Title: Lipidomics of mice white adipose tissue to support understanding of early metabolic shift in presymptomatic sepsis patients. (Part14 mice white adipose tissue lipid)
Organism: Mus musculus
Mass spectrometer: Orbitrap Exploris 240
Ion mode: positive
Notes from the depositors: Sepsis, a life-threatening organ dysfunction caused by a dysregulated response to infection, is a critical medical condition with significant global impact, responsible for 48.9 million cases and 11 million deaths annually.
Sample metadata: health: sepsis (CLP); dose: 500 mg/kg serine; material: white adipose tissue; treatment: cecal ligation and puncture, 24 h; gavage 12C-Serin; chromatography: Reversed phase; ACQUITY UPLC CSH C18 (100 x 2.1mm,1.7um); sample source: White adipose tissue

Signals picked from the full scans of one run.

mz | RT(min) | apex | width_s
876.266 | 10.51 | 2.3e6 | 10
857.148 | 10.51 | 1.8e6 | 9
983.315 | 10.51 | 7.3e5 | 10
839.173 | 10.51 | 6.7e5 | 7
985.310 | 10.51 | 4.5e5 | 5
446.121 | 10.51 | 2.7e5 | 5
744.260 | 10.53 | 1.0e6 | 11
841.173 | 10.53 | 7.0e5 | 7
746.259 | 10.53 | 5.4e5 | 5
288.922 | 10.53 | 2.5e5 | 8
508.581 | 10.54 | 6.1e5 | 10
1164.229 | 10.54 | 3.4e5 | 7
877.268 | 10.55 | 2.1e6 | 10
856.150 | 10.55 | 2.0e6 | 8
1032.316 | 10.55 | 1.4e6 | 11
858.148 | 10.55 | 1.3e6 | 8
890.282 | 10.55 | 1.0e6 | 10
984.311 | 10.55 | 8.3e5 | 7
1098.359 | 10.55 | 5.5e5 | 11
840.174 | 10.55 | 5.4e5 | 6
223.064 | 10.55 | 4.8e5 | 17
225.043 | 10.56 | 8.1e5 | 10
745.622 | 10.56 | 6.8e5 | 12
745.261 | 10.56 | 5.8e5 | 10
842.173 | 10.56 | 3.4e5 | 6
1060.348 | 10.57 | 1.6e6 | 9
880.262 | 10.57 | 6.4e5 | 7
1039.315 | 10.58 | 2.0e6 | 11
1023.215 | 10.58 | 1.5e6 | 10
740.555 | 10.58 | 5.3e5 | 10
299.062 | 10.59 | 2.0e6 | 11
963.252 | 10.59 | 2.0e6 | 9
203.081 | 10.59 | 1.1e6 | 10
718.575 | 10.59 | 1.1e6 | 13
285.010 | 10.59 | 9.8e5 | 10
227.449 | 10.59 | 6.1e5 | 8
227.022 | 10.59 | 4.6e5 | 3
519.138 | 10.59 | 3.3e5 | 4
965.249 | 10.60 | 2.4e6 | 6
684.556 | 10.60 | 9.7e5 | 9
791.540 | 10.60 | 5.4e5 | 10
999.181 | 10.61 | 2.8e6 | 10
359.029 | 10.61 | 2.3e6 | 10
1025.300 | 10.61 | 1.9e6 | 8
268.978 | 10.61 | 1.4e6 | 11
1013.306 | 10.61 | 1.3e6 | 8
1012.304 | 10.61 | 1.2e6 | 10
999.113 | 10.61 | 1.2e6 | 8
753.562 | 10.61 | 8.2e5 | 10
1033.315 | 10.61 | 8.1e5 | 8
249.576 | 10.61 | 8.1e5 | 10
249.826 | 10.61 | 7.8e5 | 11
429.089 | 10.61 | 7.7e5 | 10
249.568 | 10.61 | 5.7e5 | 12
250.076 | 10.61 | 5.7e5 | 10
250.325 | 10.61 | 5.3e5 | 10
685.560 | 10.62 | 7.3e5 | 7
719.578 | 10.62 | 7.0e5 | 9
281.051 | 10.62 | 5.2e5 | 12
415.037 | 10.62 | 5.0e5 | 10
983.264 | 10.62 | 4.9e5 | 13
355.070 | 10.63 | 2.5e6 | 10
702.414 | 10.63 | 1.6e6 | 9
724.535 | 10.63 | 1.4e6 | 10
308.026 | 10.63 | 6.4e5 | 11
341.018 | 10.63 | 4.6e5 | 3
686.439 | 10.64 | 2.3e6 | 9
203.086 | 10.64 | 2.0e6 | 12
790.536 | 10.64 | 1.3e6 | 12
818.279 | 10.64 | 4.1e5 | 12
706.496 | 10.65 | 1.3e6 | 6
1275.927 | 10.65 | 8.2e5 | 5
1100.266 | 10.65 | 7.5e5 | 9
1342.927 | 10.65 | 7.3e5 | 6
1102.266 | 10.65 | 6.5e5 | 10
445.120 | 10.65 | 5.4e5 | 13
1024.304 | 10.65 | 5.2e5 | 12
703.413 | 10.67 | 5.5e5 | 9
748.544 | 10.67 | 3.2e5 | 5
748.585 | 10.68 | 3.8e5 | 9
1348.885 | 10.68 | 3.4e5 | 3
751.561 | 10.69 | 1.4e6 | 9
752.561 | 10.69 | 1.3e6 | 10
636.556 | 10.69 | 7.3e5 | 5
1048.201 | 10.69 | 7.1e5 | 14
1000.463 | 10.69 | 5.0e5 | 4
1370.959 | 10.69 | 4.8e5 | 5
1101.266 | 10.69 | 3.9e5 | 11
240.096 | 10.69 | 3.9e5 | 87
658.540 | 10.69 | 3.1e5 | 7
297.082 | 10.69 | 2.8e5 | 18
928.254 | 10.70 | 3.5e5 | 3
610.625 | 10.70 | 2.8e5 | 13
687.442 | 10.71 | 4.8e5 | 9
852.250 | 10.71 | 2.9e5 | 57
432.280 | 10.71 | 2.9e5 | 40
703.214 | 10.71 | 2.9e5 | 54
808.587 | 10.71 | 2.3e5 | 5
1072.234 | 10.72 | 3.3e5 | 5
794.569 | 10.74 | 5.7e5 | 10
810.602 | 10.74 | 3.6e5 | 12
537.535 | 10.78 | 3.4e5 | 13
1014.261 | 10.79 | 6.2e5 | 10
1013.263 | 10.82 | 6.7e5 | 8
1012.261 | 10.82 | 6.5e5 | 9
1015.262 | 10.82 | 3.8e5 | 9
214.918 | 10.82 | 2.6e5 | 16
1040.302 | 10.83 | 5.4e5 | 9
674.536 | 10.84 | 2.8e5 | 10
282.905 | 10.87 | 2.4e5 | 16
614.484 | 10.96 | 7.3e5 | 11
851.252 | 10.96 | 3.3e5 | 58
1230.991 | 10.97 | 4.3e5 | 9
629.454 | 10.98 | 7.3e5 | 11
862.252 | 10.98 | 6.2e5 | 10
702.214 | 10.98 | 4.3e5 | 73
1041.327 | 10.98 | 3.8e5 | 12
777.234 | 10.98 | 3.4e5 | 12
818.195 | 10.98 | 3.0e5 | 12
876.266 | 10.98 | 2.7e5 | 9
831.426 | 10.98 | 2.2e5 | 10
1297.989 | 10.98 | 2.1e5 | 5
704.212 | 10.99 | 2.6e5 | 19
717.436 | 10.99 | 2.4e5 | 9
202.078 | 11.00 | 2.6e6 | 10
613.481 | 11.00 | 1.4e6 | 10
1229.987 | 11.00 | 5.2e5 | 8
724.474 | 11.00 | 2.6e5 | 9
1163.231 | 11.00 | 2.6e5 | 10
648.556 | 11.02 | 1.0e6 | 10
635.474 | 11.02 | 6.2e5 | 7
1049.203 | 11.02 | 6.0e5 | 28
769.455 | 11.02 | 5.7e5 | 10
706.579 | 11.02 | 4.1e5 | 10
817.193 | 11.02 | 3.3e5 | 8
591.498 | 11.02 | 3.2e5 | 9
837.442 | 11.02 | 2.3e5 | 8
660.556 | 11.03 | 2.2e6 | 6
838.623 | 11.03 | 1.7e6 | 10
678.549 | 11.03 | 7.7e5 | 9
910.218 | 11.03 | 5.3e5 | 9
863.254 | 11.03 | 5.0e5 | 10
1106.170 | 11.03 | 4.8e5 | 10
707.483 | 11.03 | 4.8e5 | 10
716.434 | 11.03 | 3.5e5 | 14
776.234 | 11.03 | 3.0e5 | 20
819.191 | 11.03 | 2.2e5 | 8
599.503 | 11.04 | 2.6e6 | 9
720.591 | 11.04 | 1.6e6 | 10
701.466 | 11.04 | 1.3e6 | 11
659.477 | 11.04 | 3.7e5 | 12
203.081 | 11.04 | 3.6e5 | 10
236.168 | 11.04 | 2.7e5 | 14
730.484 | 11.04 | 2.6e5 | 10
203.086 | 11.05 | 6.9e5 | 10
683.502 | 11.05 | 3.4e5 | 10
675.567 | 11.05 | 3.4e5 | 11
796.614 | 11.05 | 2.7e5 | 10
710.395 | 11.05 | 2.3e5 | 11
779.236 | 11.05 | 2.1e5 | 4
775.602 | 11.06 | 6.3e5 | 10
839.627 | 11.06 | 5.8e5 | 10
804.490 | 11.06 | 3.2e5 | 10
679.596 | 11.06 | 2.7e5 | 11
1260.016 | 11.06 | 2.6e5 | 9
858.598 | 11.06 | 2.2e5 | 14
814.622 | 11.07 | 4.8e5 | 12
1104.171 | 11.07 | 4.4e5 | 13
371.240 | 11.07 | 2.3e5 | 16
794.606 | 11.08 | 1.6e6 | 12
1160.232 | 11.08 | 2.7e5 | 13
774.601 | 11.09 | 1.3e6 | 12
1103.266 | 11.09 | 8.1e5 | 22
766.536 | 11.09 | 4.7e5 | 12
747.562 | 11.09 | 2.8e5 | 7
813.620 | 11.10 | 1.6e6 | 12
752.560 | 11.10 | 8.1e5 | 12
222.112 | 11.10 | 2.2e5 | 114
1100.266 | 11.11 | 1.2e6 | 25
878.245 | 11.11 | 8.7e5 | 10
776.559 | 11.15 | 2.1e6 | 13
777.563 | 11.18 | 1.0e6 | 13
670.188 | 11.20 | 7.7e5 | 10
774.253 | 11.21 | 9.8e5 | 11
968.206 | 11.25 | 7.6e5 | 11
1087.251 | 11.25 | 2.4e5 | 28
1072.234 | 11.27 | 6.3e5 | 21
1086.250 | 11.28 | 2.9e5 | 24
1102.266 | 11.29 | 1.1e6 | 25
1050.203 | 11.30 | 2.3e5 | 28
1088.249 | 11.31 | 2.7e5 | 24
746.605 | 11.35 | 7.7e5 | 24
1148.306 | 11.38 | 2.2e5 | 13
800.617 | 11.39 | 6.2e5 | 17
747.609 | 11.39 | 3.8e5 | 23
824.616 | 11.39 | 2.1e5 | 16
1222.325 | 11.46 | 2.1e5 | 13
1224.324 | 11.47 | 2.7e5 | 13
819.192 | 11.49 | 3.3e5 | 11
712.289 | 11.52 | 2.2e6 | 10
